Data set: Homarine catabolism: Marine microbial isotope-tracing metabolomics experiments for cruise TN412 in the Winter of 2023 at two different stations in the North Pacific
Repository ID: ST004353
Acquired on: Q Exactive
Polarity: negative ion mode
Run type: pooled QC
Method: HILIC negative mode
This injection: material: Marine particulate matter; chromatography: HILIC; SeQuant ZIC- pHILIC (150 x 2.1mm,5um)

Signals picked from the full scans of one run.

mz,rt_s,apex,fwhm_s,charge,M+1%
120.056,1046,5.1e5,6,-,-
152.046,1046,1.1e5,11,-,-
254.924,1046,5.5e4,14,-,-
300.924,1046,5.4e4,72,-,-
105.045,1047,4.8e5,6,-,-
61.027,1047,5.0e4,6,-,-
283.638,1047,4.9e4,135,-,-
148.112,1047,4.5e4,29,-,-
230.105,1048,6.3e4,32,-,-
95.024,1048,3.6e5,7,-,-
116.024,1048,1.6e5,10,-,-
71.013,1049,5.7e4,49,-,-
209.009,1050,2.6e5,10,-,-
165.019,1050,1.3e5,11,-,-
97.003,1050,5.5e4,11,-,-
84.044,1050,5.4e4,11,-,-
100.003,1050,4.8e4,9,-,-
121.028,1051,1.2e5,41,-,-
135.982,1052,5.9e4,83,-,-
81.045,1054,5.2e5,11,-,-
82.040,1054,4.9e5,12,-,-
115.050,1054,4.8e4,11,-,-
243.100,1055,5.6e4,27,-,-
147.056,1055,5.5e4,24,-,-
169.051,1057,6.6e4,33,-,-
180.077,1057,5.9e4,30,-,-
171.138,1059,5.2e4,6,-,-
148.112,1059,4.8e4,6,-,-
158.054,1059,4.6e4,11,-,-
253.924,1060,6.3e4,18,-,-
95.024,1060,3.8e5,12,-,-
74.024,1060,1.7e5,18,-,-
214.081,1060,1.4e5,21,-,-
228.089,1060,1.1e5,26,-,-
93.045,1060,8.2e4,22,-,-
204.089,1060,7.5e4,30,-,-
159.030,1060,7.3e4,19,-,-
176.082,1060,6.9e4,25,-,-
61.027,1060,6.4e4,35,-,-
221.445,1060,5.1e4,7,-,-
240.089,1060,4.9e4,8,-,-
171.067,1061,4.3e5,21,-,-
150.066,1061,4.2e5,26,1,11
67.029,1061,2.3e5,26,-,-
173.083,1061,1.8e5,21,-,-
202.073,1061,1.8e5,26,-,-
164.046,1061,1.7e5,14,-,-
198.078,1061,1.7e5,25,-,-
146.035,1061,1.7e5,26,-,-
135.055,1061,1.5e5,27,-,-
216.089,1061,1.5e5,26,-,-
158.046,1061,1.3e5,16,-,-
140.965,1061,1.1e5,65,-,-
94.004,1061,1.1e5,33,-,-
156.056,1061,1.1e5,23,-,-
188.057,1061,1.0e5,22,-,-
205.073,1061,1.0e5,14,-,-
115.014,1061,1.0e5,6,-,-
100.039,1061,9.8e4,26,-,-
191.057,1061,9.4e4,19,-,-
158.071,1061,8.6e4,19,-,-
162.078,1061,8.3e4,23,-,-
158.035,1061,8.3e4,20,-,-
137.046,1061,8.1e4,13,-,-
255.100,1061,7.1e4,16,-,-
211.073,1061,7.0e4,18,-,-
185.046,1061,6.8e4,11,-,-
167.057,1061,5.6e4,17,-,-
125.071,1061,5.4e4,15,-,-
153.030,1061,5.3e4,19,-,-
182.047,1061,5.0e4,9,-,-
61.004,1061,4.8e4,7,-,-
133.051,1062,4.6e5,26,-,-
157.051,1062,4.1e5,25,-,-
159.067,1062,4.1e5,21,-,-
175.062,1062,3.6e5,24,-,-
86.024,1062,3.4e5,30,-,-
97.040,1062,3.1e5,24,-,-
125.035,1062,2.9e5,23,-,-
111.055,1062,2.8e5,30,-,-
69.008,1062,2.6e5,15,-,-
189.078,1062,2.6e5,25,-,-
99.019,1062,2.4e5,13,-,-
161.046,1062,2.3e5,14,-,-
111.019,1062,2.2e5,15,-,-
89.013,1062,2.1e5,17,-,-
160.051,1062,2.0e5,26,-,-
187.062,1062,2.0e5,21,-,-
119.024,1062,2.0e5,27,-,-
84.019,1062,1.7e5,13,-,-
104.024,1062,1.6e5,12,-,-
166.061,1062,1.5e5,18,-,-
152.046,1062,1.5e5,24,-,-
123.019,1062,1.5e5,13,-,-
98.035,1062,1.4e5,17,-,-
120.019,1062,1.3e5,19,-,-
135.030,1062,1.3e5,11,-,-
165.077,1062,1.2e5,21,-,-
142.040,1062,1.1e5,19,-,-
76.003,1062,1.1e5,19,-,-
